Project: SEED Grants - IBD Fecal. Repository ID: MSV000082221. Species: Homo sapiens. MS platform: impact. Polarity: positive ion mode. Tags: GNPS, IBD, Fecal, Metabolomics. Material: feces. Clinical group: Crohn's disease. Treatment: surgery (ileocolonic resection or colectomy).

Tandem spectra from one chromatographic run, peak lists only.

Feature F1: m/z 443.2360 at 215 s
207.0554 (4%)
251.0794 (5%)
277.0938 (5%)
305.1597 (5%)
317.1537 (5%)
349.1857 (4%)
361.1829 (4%)
393.2107 (11%)
405.2081 (5%)
418.2104 (10%)
418.7215 (4%)
419.2220 (4%)
437.2344 (4%)
440.2270 (45%)
440.7285 (27%)
441.2298 (11%)
441.7295 (3%)
443.2363 (100%)

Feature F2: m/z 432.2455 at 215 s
89.0609 (58%)
133.0861 (66%)
145.0855 (15%)
213.0912 (16%)
217.1073 (16%)
261.1315 (24%)
305.1570 (59%)
317.1538 (39%)
331.1707 (12%)
349.1831 (99%)
350.1863 (12%)
361.1832 (72%)
362.1859 (15%)
375.1997 (17%)
393.2118 (100%)
394.2121 (17%)
405.2112 (70%)
406.2163 (15%)

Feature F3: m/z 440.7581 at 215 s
89.0608 (34%)
133.0851 (32%)
207.0547 (27%)
233.0691 (27%)
251.0811 (44%)
261.1331 (29%)
263.0787 (16%)
277.0977 (45%)
299.1401 (52%)
305.1565 (49%)
317.1528 (34%)
349.1841 (48%)
393.2123 (57%)
396.2040 (16%)
405.2070 (31%)
418.2133 (100%)
418.7160 (36%)
437.2351 (61%)

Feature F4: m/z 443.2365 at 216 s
133.0833 (4%)
163.0298 (5%)
233.0690 (5%)
251.0789 (8%)
261.1270 (4%)
263.0788 (5%)
277.0964 (5%)
299.1402 (4%)
305.1573 (4%)
349.1876 (9%)
393.2083 (9%)
405.2117 (5%)
418.2117 (9%)
418.7190 (5%)
440.2272 (50%)
440.7304 (33%)
441.2227 (8%)
443.2366 (100%)

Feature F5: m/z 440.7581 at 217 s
251.0822 (83%)
317.1514 (67%)
349.1896 (100%)
361.1830 (58%)
418.2116 (70%)

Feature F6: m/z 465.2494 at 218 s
207.0570 (2%)
233.0688 (3%)
251.0801 (5%)
277.0962 (3%)
305.1547 (3%)
349.1820 (8%)
361.1842 (2%)
393.2123 (5%)
405.2117 (4%)
437.2370 (5%)
440.2261 (7%)
440.7264 (3%)
449.2367 (7%)
462.2410 (54%)
462.7421 (33%)
463.2434 (12%)
463.7474 (3%)
465.2491 (100%)

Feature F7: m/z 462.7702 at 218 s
89.0604 (51%)
133.0859 (51%)
180.1049 (25%)
181.0389 (18%)
207.0550 (35%)
233.0718 (24%)
261.1367 (22%)
277.0963 (34%)
305.1538 (31%)
349.1831 (62%)
361.1844 (41%)
393.2126 (80%)
405.2120 (54%)
418.2127 (21%)
437.2382 (49%)
440.2238 (100%)
440.7276 (43%)
449.2350 (53%)

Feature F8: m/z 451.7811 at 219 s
89.0609 (82%)
133.0860 (74%)
177.1115 (35%)
180.1057 (18%)
217.1057 (13%)
261.1313 (26%)
305.1547 (47%)
317.1571 (13%)
349.1819 (74%)
350.1753 (13%)
361.1842 (59%)
393.2109 (82%)
394.2083 (12%)
405.2125 (71%)
419.2241 (12%)
437.2350 (100%)
449.2364 (79%)
450.2459 (19%)

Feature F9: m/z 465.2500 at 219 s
89.0618 (4%)
146.0245 (3%)
207.0547 (3%)
251.0826 (4%)
263.0782 (3%)
349.1839 (6%)
361.1817 (5%)
393.2054 (8%)
405.2100 (5%)
437.2378 (6%)
440.2297 (7%)
440.7285 (6%)
449.2437 (4%)
462.2408 (53%)
462.7411 (35%)
463.2452 (9%)
463.7432 (5%)
465.2488 (100%)

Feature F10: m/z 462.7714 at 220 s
89.0622 (100%)
133.0855 (86%)
180.1012 (71%)
207.0542 (40%)
251.0830 (50%)
349.1817 (35%)
393.2212 (67%)
405.2101 (77%)
440.2329 (53%)
460.3053 (37%)

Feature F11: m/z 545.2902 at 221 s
133.0870 (14%)
180.1023 (7%)
183.0903 (6%)
217.1042 (5%)
499.2560 (6%)
520.2627 (5%)
542.2791 (33%)
542.7814 (27%)
543.2846 (45%)
543.7864 (21%)
545.2873 (100%)

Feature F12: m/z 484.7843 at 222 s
89.0612 (18%)
133.0842 (37%)
180.1044 (21%)
207.0579 (17%)
233.0709 (24%)
251.0769 (35%)
277.0949 (30%)
305.1569 (34%)
349.1854 (53%)
393.2090 (39%)
405.2087 (39%)
437.2359 (83%)
440.2283 (21%)
449.2409 (37%)
462.2404 (100%)
462.7458 (52%)
481.2616 (43%)
482.2669 (25%)
